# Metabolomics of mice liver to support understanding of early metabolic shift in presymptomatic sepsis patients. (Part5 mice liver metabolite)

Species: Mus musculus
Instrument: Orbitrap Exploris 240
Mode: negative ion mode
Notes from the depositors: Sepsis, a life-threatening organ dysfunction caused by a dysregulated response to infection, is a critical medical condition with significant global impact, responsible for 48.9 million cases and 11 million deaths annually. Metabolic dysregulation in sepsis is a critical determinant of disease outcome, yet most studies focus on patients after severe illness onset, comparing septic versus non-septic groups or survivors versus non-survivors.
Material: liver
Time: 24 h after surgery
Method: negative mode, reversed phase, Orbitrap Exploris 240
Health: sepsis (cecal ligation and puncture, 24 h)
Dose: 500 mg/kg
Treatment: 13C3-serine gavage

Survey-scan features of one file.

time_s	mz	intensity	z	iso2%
516	229.874	9.7e4	-	-
516	688.752	7.1e4	-	-
516	226.900	6.5e4	-	-
516	471.837	6.5e4	-	-
517	236.929	1.2e5	-	-
517	592.837	7.3e4	-	-
517	207.976	5.7e4	-	-
517	164.836	5.9e4	-	-
517	724.703	5.8e4	-	-
517	233.155	5.6e4	-	-
518	201.889	3.5e5	-	-
518	223.901	9.5e4	-	-
518	622.707	6.9e4	-	-
518	622.761	5.6e4	-	-
518	250.884	5.4e4	-	-
519	116.929	3.2e5	-	-
519	99.926	2.5e5	-	-
519	203.886	2.4e5	-	-
519	143.935	2.1e5	-	-
519	252.916	1.9e5	-	-
519	134.895	1.8e5	-	-
519	238.937	1.7e5	-	-
519	219.951	1.4e5	-	-
519	212.911	1.4e5	-	-
519	183.856	1.3e5	-	-
519	130.937	1.2e5	-	-
519	242.887	9.7e4	-	-
519	83.931	9.2e4	-	-
519	241.914	8.6e4	-	-
519	175.962	6.7e4	-	-
519	174.926	6.2e4	-	-
519	163.978	5.8e4	-	-
519	207.931	5.8e4	-	-
519	147.947	5.5e4	-	-
520	163.847	1.1e5	-	-
520	197.902	5.1e4	-	-
520	602.793	9.0e4	-	-
521	238.875	3.0e5	-	-
521	404.846	1.6e5	-	-
521	524.849	1.2e5	-	-
521	310.931	1.1e5	-	-
521	123.878	8.9e4	-	-
521	247.902	8.7e4	-	-
521	102.933	7.2e4	-	-
521	125.899	7.1e4	-	-
522	313.239	2.4e5	-	-
522	150.877	1.2e5	-	-
522	213.873	8.7e4	-	-
522	448.132	8.3e4	-	-
522	458.161	8.3e4	-	-
522	226.892	1.6e5	-	-
522	446.906	6.8e4	-	-
523	670.780	8.1e4	-	-
523	656.715	8.0e4	-	-
523	102.933	6.6e4	-	-
523	536.805	6.0e4	-	-
523	302.912	5.7e4	-	-
524	243.890	1.8e5	-	-
524	620.764	1.1e5	-	-
524	248.904	2.8e5	-	-
524	279.905	1.9e5	-	-
524	129.867	1.3e5	-	-
524	297.827	7.5e4	-	-
524	375.843	7.4e4	-	-
524	170.910	5.8e4	-	-
525	289.934	2.4e5	-	-
525	158.908	2.1e5	-	-
525	123.902	2.0e5	-	-
525	133.907	1.5e5	-	-
525	293.885	1.1e5	-	-
525	223.902	9.3e4	-	-
525	122.894	8.6e4	-	-
525	281.903	7.8e4	-	-
525	209.923	6.8e4	-	-
525	228.908	5.8e4	-	-
525	589.762	5.7e4	-	-
525	446.161	5.5e4	-	-
526	169.925	2.4e5	-	-
526	180.906	7.8e4	-	-
526	146.931	6.1e4	-	-
526	388.156	1.2e5	-	-
527	529.803	3.8e5	-	-
527	569.206	2.3e5	1	-
527	233.930	2.3e5	-	-
527	338.874	2.1e5	-	-
527	498.785	1.0e5	-	-
527	262.858	8.1e4	-	-
527	614.187	7.1e4	-	-
527	171.947	5.6e4	-	-
527	384.873	5.0e4	-	-
528	624.215	2.7e5	-	-
528	203.082	1.4e5	-	-
528	113.989	1.1e5	-	-
528	469.264	9.9e4	-	-
528	683.256	9.7e4	-	-
528	692.204	9.5e4	-	-
528	217.952	8.2e4	-	-
528	300.920	7.6e4	-	-
528	633.227	7.4e4	-	-
528	615.194	6.9e4	-	-
